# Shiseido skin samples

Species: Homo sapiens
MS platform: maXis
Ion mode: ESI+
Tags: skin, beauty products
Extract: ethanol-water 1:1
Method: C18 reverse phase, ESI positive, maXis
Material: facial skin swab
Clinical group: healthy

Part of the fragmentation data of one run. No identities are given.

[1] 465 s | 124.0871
123.093   60
124.039   14
124.086   100

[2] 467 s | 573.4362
115.965   1
236.098   1
283.264   1
302.914   1
313.296   1
321.953   1
355.317   1
476.807   1
488.796   1
537.030   1
539.352   1
539.382   1
539.663   1
556.607   1
570.406   11
570.618   1
571.403   9
573.434   100

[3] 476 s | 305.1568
163.887   2
171.117   7
189.114   5
226.895   11
285.818   8
303.179   5
305.158   100

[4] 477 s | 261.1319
169.982   11
180.841   2
184.881   5
201.143   2
207.079   2
232.151   9
239.916   5
243.926   7
253.822   2
261.131   100

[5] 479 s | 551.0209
117.962   59
310.282   35
311.289   30
319.178   45
334.190   40
403.912   41
444.772   34
467.008   42
484.744   34
491.287   31
492.344   51
492.386   48
502.347   54
527.990   100
536.978   60
537.022   65
545.975   40
549.346   65

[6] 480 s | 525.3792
257.017   6
267.146   6
278.905   9
294.197   2
311.297   6
320.856   6
322.861   6
411.311   5
413.199   6
421.290   7
422.737   6
442.849   4
488.801   6
507.423   3
508.366   4
519.157   2
523.470   8
525.378   100

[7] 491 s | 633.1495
184.887   21
242.848   15
333.188   14
337.333   16
374.110   11
394.236   16
506.783   12
510.969   13
521.780   12
538.696   15
601.479   15
613.693   13
619.122   10
622.777   16
629.445   15
630.483   11
631.500   14
633.154   100

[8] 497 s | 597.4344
140.061   17
201.045   16
226.020   9
260.060   15
297.270   10
319.098   16
329.315   11
460.794   12
525.378   12
527.354   15
541.273   10
559.761   10
574.991   14
579.434   17
579.485   12
580.991   15
595.349   14
597.433   100

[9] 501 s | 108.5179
108.058   100

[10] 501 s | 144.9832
108.985   14
121.967   100
132.960   5
144.981   61

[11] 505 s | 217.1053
80.946   26
175.095   17
200.958   10
217.104   100

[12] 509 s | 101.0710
100.110   14
101.071   100

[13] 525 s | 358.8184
121.102   36
190.899   61
221.215   11
299.273   41
320.851   13
321.858   11
338.867   100
340.059   8
341.369   11
357.226   30
357.267   28

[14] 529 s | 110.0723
109.076   18
110.070   100

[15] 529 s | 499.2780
123.123   68
145.121   64
162.902   42
200.927   75
240.925   64
266.048   42
284.814   54
300.876   55
301.220   88
341.879   47
342.129   58
386.215   58
390.875   75
391.862   55
438.834   100
452.865   43
454.878   52
497.379   44

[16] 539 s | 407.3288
223.058   22
236.922   24
256.918   25
275.884   19
303.889   25
350.418   27
360.833   19
380.882   24
405.309   24
407.327   100

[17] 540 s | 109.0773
109.078   100
109.102   14

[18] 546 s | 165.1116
125.084   17
148.086   14
165.115   100

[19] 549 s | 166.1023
108.971   11
124.091   100
125.010   22
166.104   88

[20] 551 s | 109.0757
109.078   100

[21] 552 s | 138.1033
92.992   4
138.103   100

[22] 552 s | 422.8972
200.930   33
217.063   28
240.916   16
241.911   22
242.920   14
256.822   36
280.912   33
284.829   18
300.889   17
308.906   100
326.820   16
330.882   24
336.825   28
342.847   21
360.854   20
362.870   16
376.898   46
377.890   28

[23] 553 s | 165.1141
80.946   100
121.960   84
137.123   25
150.064   66

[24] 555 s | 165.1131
123.091   22
124.090   100
125.080   74
125.103   100
156.062   15

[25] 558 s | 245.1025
92.052   31
107.065   38
107.967   29
124.090   23
163.086   35
190.926   6
243.155   32
245.105   100

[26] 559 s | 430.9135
90.981   33
194.042   12
226.952   100
228.960   8
279.998   5
300.884   40
329.221   11
337.854   5
362.928   21
369.876   14
387.236   18
411.362   15
428.340   24
429.276   31

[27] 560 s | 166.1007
107.061   16
149.081   24
166.101   100

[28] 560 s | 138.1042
97.050   22
138.104   100

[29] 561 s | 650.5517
199.128   6
222.914   5
244.885   7
248.235   5
260.146   5
282.877   5
322.859   7
334.269   15
335.292   6
402.358   6
520.773   6
520.797   7
541.848   7
558.798   9
602.694   8
629.066   9
648.412   6
650.548   100

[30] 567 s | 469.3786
165.924   4
174.027   5
255.103   3
283.092   11
285.823   13
287.178   12
301.239   4
352.797   12
422.795   11
426.665   3
448.418   11
451.369   11
462.673   4
466.312   10
469.375   100

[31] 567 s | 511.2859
142.938   100
144.935   17
180.101   14
208.895   21
330.857   12
342.841   18
344.813   19
376.135   5
382.865   19
383.853   11
386.805   16
420.782   10
466.869   11
467.396   14
469.378   38
470.382   30
508.345   16
509.414   9

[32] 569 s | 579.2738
142.940   9
161.074   6
164.921   100
182.937   7
210.921   13
226.945   9
280.253   6
344.820   11
350.892   8
364.825   7
369.355   9
371.154   11
400.839   21
404.188   5
460.830   6
508.824   5
576.506   7
577.478   5

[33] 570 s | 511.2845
142.939   100
144.929   6
145.111   4
160.950   11
162.938   7
222.907   4
236.042   5
243.201   6
275.277   5
305.153   6
309.133   5
348.932   6
376.893   6
400.830   5
468.821   6
469.383   17
469.423   5
495.998   5

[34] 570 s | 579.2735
142.941   12
164.921   100
166.919   16
182.931   6
210.930   8
217.200   14
315.165   6
342.849   7
348.900   8
400.846   7
455.270   11
465.836   10
500.804   6
502.740   7
511.015   6
512.962   6
558.986   6
579.276   6

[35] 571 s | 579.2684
161.130   8
164.920   100
165.915   10
166.913   9
210.926   33
240.913   8
273.266   10
296.257   8
354.987   8
371.227   7
398.838   6
440.990   9
506.858   6
511.268   6
513.004   7
530.795   5
532.775   10
579.272   18

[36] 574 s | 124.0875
107.058   3
124.088   100

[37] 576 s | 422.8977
90.976   17
149.015   32
158.961   18
222.907   94
226.950   33
240.914   100
241.925   19
242.903   24
260.926   12
262.858   14
282.296   25
308.911   53
330.880   14
338.838   19
376.871   22
376.906   28
378.914   14
407.231   20

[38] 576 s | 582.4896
104.068   8
137.119   9
142.084   10
164.920   44
165.138   8
210.925   7
231.209   11
320.832   8
322.871   14
334.277   18
382.826   10
405.807   7
422.826   8
450.817   9
488.804   10
579.265   8
579.329   7
582.488   100

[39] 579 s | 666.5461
109.102   21
123.050   25
190.913   32
226.958   22
248.139   23
264.223   24
284.261   24
323.859   20
342.851   22
371.101   28
420.400   20
421.367   24
445.287   26
448.812   21
524.721   25
598.045   20
626.978   20
666.547   100

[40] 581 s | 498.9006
90.987   36
158.966   25
204.115   33
226.951   100
227.754   7
263.890   6
294.953   26
295.908   22
320.384   6
322.873   48
362.935   30
368.885   16
370.889   20
385.781   18
430.919   24
431.122   33
492.351   4

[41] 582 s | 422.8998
216.919   14
216.982   13
224.916   22
240.922   58
242.942   21
249.000   14
254.954   15
262.875   21
278.901   29
308.903   100
310.905   14
326.919   21
330.889   22
334.967   14
348.920   14
360.837   13
360.867   45
378.865   15

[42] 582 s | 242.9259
175.103   100

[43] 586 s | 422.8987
158.958   43
170.151   42
218.925   43
240.933   82
241.919   35
280.901   32
281.907   38
307.278   29
308.908   62
310.893   61
323.146   36
330.882   100
342.841   27
348.902   28
360.855   26
378.844   26
379.858   25
420.324   50

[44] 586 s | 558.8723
111.118   44
222.909   100
240.925   53
244.888   85
257.084   43
262.902   48
280.889   53
308.915   68
313.881   53
322.870   41
330.890   74
376.892   90
382.830   40
400.871   43
421.247   68
444.885   43
492.786   66
514.961   54

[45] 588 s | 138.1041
97.076   23
138.101   100

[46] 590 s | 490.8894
240.924   36
241.923   22
301.881   26
306.933   28
308.906   100
312.888   18
314.873   22
320.870   18
338.867   17
355.238   25
365.832   21
376.884   24
378.819   20
398.876   17
400.848   17
444.876   28
488.459   17
489.343   18

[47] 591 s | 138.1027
120.097   5
138.102   100

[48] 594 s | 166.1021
106.066   25
107.062   25
124.089   86
125.089   20
166.099   100

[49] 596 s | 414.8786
108.857   7
140.983   7
184.884   33
240.914   21
241.911   23
243.925   15
282.884   40
298.876   17
300.887   100
305.869   27
322.874   36
324.864   10
340.862   36
344.789   7
368.869   66
388.838   16
413.245   20
413.314   11

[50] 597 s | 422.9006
218.920   34
222.907   100
228.960   18
240.920   34
241.920   15
280.912   15
298.147   16
300.885   20
308.908   52
330.891   39
338.862   15
342.846   36
343.836   23
357.210   15
358.857   14
360.852   69
361.853   14
376.895   27

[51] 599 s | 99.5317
79.018   26
79.041   2
79.091   2
80.991   3
82.015   4
83.014   3
83.936   2
86.941   1
87.003   4
87.999   4
88.024   100
90.020   2
91.027   1
97.029   50

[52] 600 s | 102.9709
79.018   13
83.002   2
84.960   100
85.005   2
85.960   3
88.024   34
97.028   25
100.031   5
102.970   52

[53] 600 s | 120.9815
84.960   100
88.024   1
97.033   2
102.970   42
120.981   38

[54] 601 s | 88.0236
86.006   100

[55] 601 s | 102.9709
79.018   16
82.023   3
84.924   2
84.960   100
84.997   3
88.024   32
90.021   6
91.026   5
97.030   22
100.033   3
102.970   36
